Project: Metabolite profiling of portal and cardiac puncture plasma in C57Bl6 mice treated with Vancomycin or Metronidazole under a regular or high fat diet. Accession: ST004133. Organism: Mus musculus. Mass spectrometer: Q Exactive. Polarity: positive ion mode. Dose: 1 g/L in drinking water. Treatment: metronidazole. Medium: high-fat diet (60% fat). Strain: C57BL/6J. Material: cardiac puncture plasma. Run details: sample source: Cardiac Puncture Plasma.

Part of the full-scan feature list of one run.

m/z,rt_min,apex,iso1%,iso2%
522.235,1.72,4.3e5,32,-
231.085,1.72,1.9e5,-,-
203.090,1.73,1.8e6,13,-
294.152,1.73,1.4e6,-,-
157.049,1.73,1.4e6,7,-
274.199,1.73,4.4e5,-,-
331.209,1.73,3.9e5,-,-
348.235,1.73,2.9e5,-,-
631.616,1.73,2.8e5,-,-
130.084,1.73,2.3e5,-,-
303.178,1.73,1.9e5,-,-
630.306,1.73,1.9e5,-,-
502.261,1.73,1.7e5,-,-
285.288,1.73,1.6e6,19,-
119.085,1.73,1.5e6,-,-
526.304,1.73,1.2e6,19,-
431.297,1.73,9.7e5,-,-
313.235,1.73,4.2e5,-,-
541.274,1.73,2.2e5,-,-
385.219,1.73,9.3e5,22,-
465.243,1.73,9.2e5,26,-
144.981,1.73,8.5e5,-,-
518.331,1.73,6.7e5,35,-
650.638,1.73,5.5e5,36,-
451.227,1.73,4.8e5,-,-
611.371,1.73,3.6e5,-,-
636.624,1.73,3.2e5,-,-
390.245,1.73,2.8e5,-,-
501.303,1.73,2.3e5,-,-
437.191,1.73,1.8e5,-,-
647.611,1.73,1.7e5,-,-
648.624,1.74,1.9e6,42,-
511.285,1.74,1.6e6,30,-
317.230,1.74,1.3e6,20,-
630.613,1.74,5.4e5,-,-
671.266,1.74,4.9e5,42,-
571.379,1.74,4.9e5,-,-
430.240,1.74,4.8e5,41,-
592.401,1.74,4.6e5,-,-
399.271,1.74,4.5e5,-,-
388.157,1.74,3.9e5,-,-
404.260,1.74,3.2e5,-,-
388.266,1.74,2.6e5,-,-
655.270,1.74,2.0e5,-,-
386.260,1.74,2.0e5,-,-
560.229,1.74,1.9e5,-,-
295.156,1.74,1.8e5,-,-
420.293,1.74,1.1e6,-,-
437.212,1.74,6.6e5,26,-
623.612,1.74,4.0e5,-,-
425.212,1.74,3.8e5,-,-
487.287,1.74,1.8e5,-,-
267.170,1.75,2.5e6,14,-
497.269,1.75,2.4e6,29,-
425.249,1.75,4.0e5,-,-
646.608,1.75,3.9e5,-,-
265.102,1.75,3.4e5,-,-
302.230,1.75,3.3e5,-,-
243.194,1.75,2.0e5,-,-
339.213,1.75,2.0e5,-,-
602.583,1.75,1.7e5,-,-
256.189,1.75,1.8e6,-,-
392.225,1.75,1.7e6,21,-
398.191,1.75,9.2e5,22,28
299.219,1.75,8.7e5,26,-
385.255,1.75,7.1e5,-,-
371.204,1.75,5.4e5,-,-
620.592,1.75,5.3e5,40,-
329.147,1.75,4.2e5,-,-
385.292,1.75,3.7e5,-,-
411.196,1.75,3.7e5,-,-
238.178,1.75,3.1e5,-,-
477.293,1.75,2.9e5,-,-
287.220,1.75,2.5e5,-,-
634.608,1.75,2.5e5,-,-
273.215,1.75,2.4e5,-,-
155.046,1.75,1.7e5,-,-
371.240,1.76,1.2e6,22,-
156.137,1.76,1.1e6,-,-
375.198,1.76,1.1e6,-,-
622.608,1.76,1.0e6,-,-
218.137,1.76,9.3e5,-,-
403.266,1.76,9.0e5,-,-
346.220,1.76,7.6e5,20,-
246.168,1.76,5.5e5,-,-
253.178,1.76,4.0e5,-,-
543.349,1.76,3.7e5,-,-
211.108,1.76,3.7e5,-,-
604.598,1.76,3.2e5,-,-
397.218,1.76,3.1e5,-,-
174.148,1.76,3.1e5,-,-
411.234,1.76,3.0e5,-,-
249.147,1.76,2.9e5,-,-
421.296,1.76,2.3e5,-,-
217.142,1.76,2.2e5,-,-
374.251,1.76,2.1e5,-,-
583.341,1.76,2.0e5,-,-
325.235,1.76,1.8e5,-,-
461.271,1.76,2.6e6,21,-
371.276,1.76,2.2e6,21,-
